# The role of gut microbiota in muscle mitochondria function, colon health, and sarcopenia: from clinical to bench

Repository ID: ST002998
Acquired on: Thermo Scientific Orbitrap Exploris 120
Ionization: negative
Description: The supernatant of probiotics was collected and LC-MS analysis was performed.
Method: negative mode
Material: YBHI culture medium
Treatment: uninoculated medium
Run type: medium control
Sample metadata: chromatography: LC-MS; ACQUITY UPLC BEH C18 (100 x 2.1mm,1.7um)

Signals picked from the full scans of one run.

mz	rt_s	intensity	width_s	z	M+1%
173.1	231	7.0e5	3	-	-
669.3	231	6.2e5	5	1	30
549.2	231	6.1e5	5	-	-
537.2	231	5.9e5	7	-	-
649.3	231	5.8e5	3	-	-
650.3	231	4.5e5	3	-	-
498.3	231	4.3e5	4	-	-
608.2	231	2.4e5	4	-	-
329.1	231	3.2e6	3	1	12
314.1	231	3.1e6	3	-	-
303.1	231	2.6e6	3	-	-
160.0	231	1.5e6	5	-	-
515.2	231	1.5e6	3	-	-
152.1	231	1.3e6	3	-	-
510.1	231	1.1e6	5	-	-
321.1	231	9.2e5	3	-	-
856.4	231	8.3e5	3	1	47
213.1	231	7.3e5	5	-	-
479.2	231	6.7e5	3	-	-
678.3	231	6.4e5	4	-	-
856.9	231	6.1e5	3	-	-
605.2	231	6.0e5	3	-	-
635.3	231	5.6e5	3	-	-
508.2	231	5.4e5	5	-	-
266.1	231	5.3e5	4	-	-
368.1	231	4.4e5	3	-	-
85.0	231	4.0e5	7	-	-
111.0	231	3.9e5	7	-	-
234.1	231	3.4e5	9	-	-
349.1	231	2.9e5	7	-	-
462.2	231	2.3e5	7	-	-
204.1	232	3.0e6	3	1	9
315.1	232	2.8e6	3	-	-
168.0	232	1.4e6	3	1	8
418.1	232	1.3e6	3	-	-
362.1	232	1.2e6	3	-	-
264.1	232	1.0e6	3	-	-
429.2	232	8.2e5	7	-	-
726.3	232	7.5e5	3	-	-
507.2	232	6.7e5	3	-	-
286.1	232	5.9e5	3	-	-
219.1	232	5.5e5	5	-	-
76.1	232	5.0e5	3	-	-
291.1	232	4.3e5	3	-	-
183.0	232	3.9e5	4	-	-
464.2	232	2.5e5	8	-	-
236.1	232	2.0e5	6	-	-
288.1	233	2.5e6	5	-	-
415.1	233	2.1e6	3	-	-
457.2	233	2.0e6	5	-	-
443.2	233	1.8e6	8	-	-
355.1	233	1.8e6	4	1	12
199.1	233	1.4e6	4	-	-
393.2	233	1.3e6	4	-	-
313.6	233	1.0e6	4	-	-
350.0	233	8.9e5	3	-	-
765.3	233	7.5e5	3	-	-
417.2	233	7.3e5	4	-	-
347.1	233	6.4e5	5	-	-
354.1	233	6.1e5	6	-	-
502.7	233	4.0e5	3	-	-
435.1	233	3.7e5	5	-	-
278.1	233	3.6e5	2	-	-
396.2	233	2.6e5	4	-	-
714.3	233	2.6e5	8	-	-
308.1	233	1.7e5	6	-	-
523.3	233	2.4e6	3	-	-
229.0	233	1.6e6	2	-	-
318.1	233	1.4e6	5	-	-
797.3	233	8.5e5	4	1	37
395.7	233	8.1e5	3	-	-
185.1	233	7.5e5	3	-	-
792.3	233	7.5e5	4	1	66
293.1	233	6.5e5	5	-	-
825.4	233	6.4e5	3	-	-
625.3	233	5.9e5	3	-	-
513.2	233	4.2e5	3	-	-
696.3	233	3.4e5	7	-	-
384.1	234	2.7e6	3	-	-
620.2	234	2.0e6	3	1	28
559.2	234	1.7e6	4	-	-
589.2	234	1.7e6	3	-	-
389.1	234	1.5e6	3	-	-
71.0	234	1.3e6	4	-	-
290.1	234	1.2e6	3	-	-
383.7	234	8.8e5	4	-	-
496.1	234	8.1e5	3	-	-
768.3	234	5.3e5	5	-	-
347.7	234	3.8e5	4	-	-
736.3	234	3.7e5	3	-	-
237.1	234	3.6e5	5	-	-
309.0	234	2.6e5	3	-	-
265.6	234	2.5e5	3	-	-
841.4	234	2.4e5	7	-	-
90.0	234	2.3e5	8	-	-
802.4	234	1.7e5	5	-	-
86.0	234	1.6e5	5	-	-
170.0	234	1.5e5	5	-	-
460.2	235	2.2e6	3	-	-
743.2	235	1.5e6	3	-	-
